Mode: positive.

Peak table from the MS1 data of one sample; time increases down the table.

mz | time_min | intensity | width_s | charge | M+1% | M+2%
705.795 | 2.67 | 2.3e4 | 2 | 1 | 65 | -
988.109 | 2.67 | 1.6e4 | 2 | - | - | -
824.264 | 2.67 | 1.3e4 | 2 | - | - | -
699.363 | 2.67 | 1.3e4 | 2 | - | - | -
987.917 | 2.67 | 1.3e4 | 3 | 1 | 29 | -
617.696 | 2.67 | 1.2e4 | 3 | - | - | -
494.273 | 2.67 | 1.2e4 | 3 | - | - | -
829.750 | 2.67 | 7.6e3 | 2 | 3 | 131 | -
888.787 | 2.67 | 7.6e3 | 2 | 3 | 131 | -
465.232 | 2.67 | 7.6e3 | 5 | - | - | -
711.797 | 2.67 | 7.4e3 | 2 | - | - | -
676.583 | 2.67 | 7.0e3 | 2 | - | - | -
496.787 | 2.67 | 6.7e3 | 2 | - | - | -
995.705 | 2.67 | 6.0e3 | 2 | - | - | -
658.354 | 2.67 | 5.9e3 | 3 | 3 | 85 | -
549.407 | 2.67 | 5.7e3 | 2 | - | - | -
533.293 | 2.68 | 2.7e4 | 2 | - | - | -
824.099 | 2.68 | 2.4e4 | 3 | - | - | -
471.201 | 2.68 | 2.3e4 | 2 | 3 | 59 | -
353.656 | 2.68 | 1.1e4 | 2 | - | - | -
699.604 | 2.68 | 9.8e3 | 2 | - | - | -
494.018 | 2.68 | 8.5e3 | 2 | 2 | 66 | -
711.502 | 2.68 | 7.1e3 | 3 | - | - | -
624.326 | 2.68 | 6.8e3 | 4 | - | - | -
698.310 | 2.68 | 6.5e3 | 2 | 2 | 54 | -
469.009 | 2.68 | 1.7e4 | 2 | - | - | -
468.760 | 2.68 | 1.6e4 | 2 | 2 | 56 | -
605.308 | 2.68 | 7.6e3 | 2 | 2 | 78 | -
625.016 | 2.68 | 7.5e3 | 2 | - | - | -
563.929 | 2.68 | 5.8e3 | 2 | 3 | 76 | -
672.351 | 2.69 | 3.3e4 | 2 | 2 | 71 | -
409.726 | 2.69 | 2.3e4 | 2 | - | - | -
418.203 | 2.69 | 1.8e4 | 2 | - | - | -
413.457 | 2.69 | 1.5e4 | 2 | 2 | 71 | -
433.192 | 2.69 | 1.5e4 | 2 | 3 | 57 | -
426.937 | 2.69 | 1.5e4 | 2 | 2 | 40 | -
628.833 | 2.69 | 1.4e4 | 2 | 2 | 70 | -
550.939 | 2.69 | 1.3e4 | 2 | 3 | 95 | -
413.710 | 2.69 | 1.2e4 | 3 | - | - | -
825.903 | 2.69 | 1.1e4 | 2 | 2 | 82 | -
531.614 | 2.69 | 1.0e4 | 2 | 3 | 75 | -
373.181 | 2.69 | 7.3e3 | 1 | - | - | -
538.612 | 2.69 | 6.6e3 | 2 | - | - | -
844.880 | 2.69 | 6.3e3 | 2 | 2 | 89 | -
826.914 | 2.69 | 6.1e3 | 2 | - | - | -
421.444 | 2.69 | 5.2e3 | 1 | - | - | -
833.891 | 2.69 | 1.9e4 | 2 | 2 | 91 | -
578.310 | 2.69 | 1.7e4 | 2 | 2 | 65 | -
419.250 | 2.69 | 1.5e4 | 2 | 1 | 25 | -
568.917 | 2.69 | 1.4e4 | 2 | 3 | 88 | -
427.191 | 2.69 | 1.3e4 | 2 | - | - | -
639.334 | 2.69 | 8.7e3 | 2 | - | - | -
728.890 | 2.69 | 8.6e3 | 2 | 2 | 86 | -
852.859 | 2.69 | 8.3e3 | 2 | 2 | 93 | -
486.266 | 2.69 | 8.2e3 | 3 | 3 | 91 | -
219.108 | 2.69 | 6.4e3 | 2 | - | - | -
335.619 | 2.70 | 2.0e4 | 3 | - | - | -
575.300 | 2.70 | 1.4e4 | 2 | 3 | 84 | -
446.236 | 2.70 | 1.2e4 | 2 | 2 | 43 | -
462.909 | 2.70 | 8.3e3 | 2 | - | - | -
632.271 | 2.70 | 7.2e3 | 2 | - | - | -
792.982 | 2.70 | 5.9e3 | 2 | - | - | -
619.370 | 2.70 | 5.9e3 | 2 | - | - | -
670.228 | 2.70 | 5.6e3 | 2 | - | - | -
236.999 | 2.70 | 5.4e3 | 6 | - | - | -
948.958 | 2.70 | 3.2e4 | 2 | - | - | -
373.842 | 2.70 | 3.0e4 | 2 | 3 | 57 | -
766.364 | 2.70 | 2.6e4 | 2 | - | - | -
560.261 | 2.70 | 1.7e4 | 2 | 2 | 58 | -
552.272 | 2.70 | 1.4e4 | 2 | 2 | 53 | -
393.756 | 2.70 | 1.3e4 | 2 | - | - | -
957.698 | 2.70 | 1.2e4 | 2 | 2 | 95 | -
147.091 | 2.70 | 1.1e4 | 4 | - | - | -
830.399 | 2.70 | 1.0e4 | 2 | - | - | -
793.187 | 2.70 | 9.0e3 | 2 | - | - | -
830.605 | 2.70 | 8.5e3 | 2 | - | - | -
773.950 | 2.70 | 6.7e3 | 2 | - | - | -
787.868 | 2.70 | 6.7e3 | 2 | - | - | -
793.581 | 2.70 | 6.6e3 | 2 | - | - | -
215.125 | 2.70 | 6.4e3 | 3 | - | - | -
763.573 | 2.70 | 6.0e3 | 2 | - | - | -
407.185 | 2.70 | 5.8e3 | 2 | - | - | -
953.955 | 2.70 | 5.7e3 | 2 | - | - | -
830.793 | 2.70 | 5.5e3 | 2 | - | - | -
947.960 | 2.71 | 2.9e4 | 2 | - | - | -
766.560 | 2.71 | 2.7e4 | 2 | - | - | -
766.762 | 2.71 | 2.3e4 | 2 | - | - | -
328.900 | 2.71 | 1.4e4 | 2 | - | - | -
656.287 | 2.71 | 1.1e4 | 2 | 1 | 42 | -
549.752 | 2.71 | 1.1e4 | 2 | 2 | 66 | -
766.162 | 2.71 | 1.0e4 | 2 | - | - | -
793.383 | 2.71 | 8.9e3 | 3 | - | - | -
638.970 | 2.71 | 8.8e3 | 2 | - | - | -
830.410 | 2.71 | 8.1e3 | 3 | - | - | -
830.594 | 2.71 | 7.2e3 | 3 | - | - | -
638.809 | 2.71 | 6.3e3 | 2 | - | - | -
329.158 | 2.71 | 6.3e3 | 3 | - | - | -
774.144 | 2.71 | 6.2e3 | 2 | - | - | -
957.943 | 2.71 | 1.1e4 | 2 | 2 | 72 | -
379.483 | 2.71 | 9.7e3 | 2 | - | - | -
